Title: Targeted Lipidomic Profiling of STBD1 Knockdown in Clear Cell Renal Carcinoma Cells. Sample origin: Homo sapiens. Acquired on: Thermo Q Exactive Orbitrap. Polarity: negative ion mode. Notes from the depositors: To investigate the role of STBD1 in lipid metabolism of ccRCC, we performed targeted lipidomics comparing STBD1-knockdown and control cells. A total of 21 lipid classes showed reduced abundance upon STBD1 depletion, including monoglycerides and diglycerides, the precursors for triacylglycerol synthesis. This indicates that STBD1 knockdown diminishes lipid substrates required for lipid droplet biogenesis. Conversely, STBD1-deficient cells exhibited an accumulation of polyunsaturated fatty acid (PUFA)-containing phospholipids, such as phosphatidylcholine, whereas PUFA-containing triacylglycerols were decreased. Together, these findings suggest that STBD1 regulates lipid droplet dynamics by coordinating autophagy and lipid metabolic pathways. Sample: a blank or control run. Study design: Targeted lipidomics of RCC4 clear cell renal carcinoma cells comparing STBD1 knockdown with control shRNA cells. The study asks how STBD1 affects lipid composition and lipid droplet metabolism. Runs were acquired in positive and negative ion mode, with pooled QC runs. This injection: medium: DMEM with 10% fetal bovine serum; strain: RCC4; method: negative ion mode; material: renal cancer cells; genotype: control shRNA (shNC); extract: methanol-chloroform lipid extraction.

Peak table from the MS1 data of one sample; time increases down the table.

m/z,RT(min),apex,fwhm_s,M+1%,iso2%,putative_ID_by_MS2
818.517,8.20,2.7e5,13,51,18,
929.537,8.20,2.4e5,11,43,-,C46H83NaO15P-
886.508,8.20,1.2e5,13,44,-,
885.550,8.23,7.5e6,8,53,15,
750.529,8.23,1.9e6,11,48,13,PC 30:0; C38H76NO8P [M+HCOO]-
585.329,8.23,1.8e6,8,46,20,
850.625,8.23,1.4e6,10,45,15,
953.537,8.23,6.1e5,8,55,-,
722.616,8.23,2.7e5,10,-,-,
986.600,8.23,2.6e5,10,44,-,
1021.524,8.23,2.2e5,8,51,-,
723.620,8.23,2.1e5,10,-,-,
840.597,8.23,2.1e5,8,43,42,
631.335,8.23,1.6e5,5,-,-,
782.638,8.25,8.7e6,10,46,13,
911.565,8.25,1.1e6,8,53,16,PI 40:5; C49H85O13P [M-H]-
918.613,8.25,6.1e5,10,43,13,
781.632,8.25,3.6e5,10,-,-,
621.306,8.25,1.4e5,8,43,40,
908.584,8.25,1.3e5,10,45,-,
561.523,8.28,1.3e6,6,31,-,
551.494,8.28,4.9e5,6,24,26,
554.479,8.34,1.1e6,8,36,8,
544.450,8.34,5.0e5,7,39,-,
776.545,8.36,4.6e6,15,46,12,
844.532,8.36,7.5e5,13,48,16,
760.513,8.36,5.2e5,13,41,99,PS 34:1; C40H76NO10P [M-H]-
912.520,8.36,3.6e5,13,51,19,
810.565,8.36,2.0e5,10,65,-,
980.508,8.36,1.8e5,10,54,21,
766.515,8.36,1.5e5,15,59,44,
826.561,8.42,9.1e5,10,51,-,
894.548,8.42,1.4e5,8,60,-,
720.497,8.44,3.5e6,10,47,12,C41H71NO7P-
747.518,8.44,1.0e6,11,39,12,
788.485,8.44,5.0e5,8,42,-,C42H72NNaO9P-
810.529,8.44,2.2e5,8,43,-,
856.472,8.44,2.1e5,8,50,-,
815.506,8.44,1.3e5,10,44,-,
788.524,8.47,7.4e5,8,48,17,
786.530,8.47,5.0e5,23,48,-,PS 36:2; C42H78NO10P [M-H]-
856.511,8.47,1.3e5,13,47,-,
744.563,8.50,1.6e7,8,45,13,C41H78NO10-
734.535,8.50,3.7e6,8,45,38,
812.551,8.50,2.2e6,8,44,12,
580.495,8.50,2.0e6,7,30,6,C35H66NO5-
761.553,8.50,1.1e6,8,44,-,
852.577,8.50,8.7e5,11,52,16,PC 38:5; C46H82NO8P [M+HCOO]-
570.466,8.50,7.7e5,7,36,29,
836.544,8.50,4.3e5,8,30,12,PS 40:5; C46H80NO10P [M-H]-
880.539,8.50,3.1e5,8,71,-,
597.485,8.50,2.9e5,7,-,-,
783.573,8.50,2.7e5,6,-,-,
780.483,8.50,2.3e5,7,31,-,
694.473,8.50,1.9e5,7,-,-,
920.564,8.50,1.5e5,11,38,-,
778.485,8.50,1.5e5,8,-,-,
858.541,8.52,8.8e5,8,64,-,
698.558,8.52,7.7e5,8,56,-,
746.515,8.52,6.2e5,10,-,-,
908.632,8.52,4.5e5,6,63,-,C47H90NO15-
802.523,8.52,1.3e5,7,-,-,
749.582,8.55,2.4e6,10,45,10,SM 34:0;O2; C39H81N2O6P [M+HCOO]-
817.570,8.55,4.2e5,8,51,-,
878.592,8.55,2.7e5,11,54,-,PC 40:6; C48H84NO8P [M+HCOO]-
773.534,8.55,1.8e5,10,55,-,PG 36:2; C42H79O10P [M-H]-
802.561,8.61,3.0e6,18,51,13,PC 34:2; C42H80NO8P [M+HCOO]-
870.548,8.61,5.4e5,18,46,17,
938.536,8.61,2.6e5,12,52,-,
1006.523,8.61,1.3e5,15,54,-,
688.492,8.63,4.7e5,10,44,10,
722.513,8.63,3.9e5,8,45,10,
887.566,8.66,1.9e6,8,50,16,
738.508,8.66,6.2e5,8,49,13,PE 36:4; C41H74NO8P [M-H]-
955.555,8.66,2.3e5,8,50,-,
849.550,8.66,1.5e5,10,62,-,PI 35:1; C44H83O13P [M-H]-
1023.543,8.66,1.4e5,7,-,-,
828.577,8.72,1.8e6,15,54,13,
775.550,8.72,3.3e5,11,-,-,
896.564,8.72,3.3e5,11,58,16,
964.551,8.72,1.5e5,10,63,20,
875.566,8.72,1.2e5,10,51,-,PI 37:2; C46H85O13P [M-H]-
714.508,8.74,1.0e6,15,44,11,PE 34:2; C39H74NO8P [M-H]-
556.495,8.74,2.2e5,7,30,-,
782.496,8.74,1.8e5,8,46,-,
546.466,8.74,1.4e5,7,-,-,
764.522,8.77,1.9e6,10,46,11,
832.510,8.77,2.9e5,8,62,20,
900.497,8.77,1.5e5,7,47,-,
790.537,8.80,3.0e5,5,51,-,
836.581,8.80,2.5e5,14,62,-,
1002.570,8.82,1.7e5,21,-,-,
933.579,8.85,8.3e5,18,44,-,
1618.196,8.85,3.1e5,8,103,-,
1178.193,8.85,3.0e5,6,-,-,
574.925,8.85,2.3e5,8,-,-,
576.154,8.85,2.3e5,8,-,-,
927.562,8.85,1.5e5,13,-,-,
1687.185,8.85,1.3e5,9,-,-,
797.605,8.88,4.1e7,9,46,11,
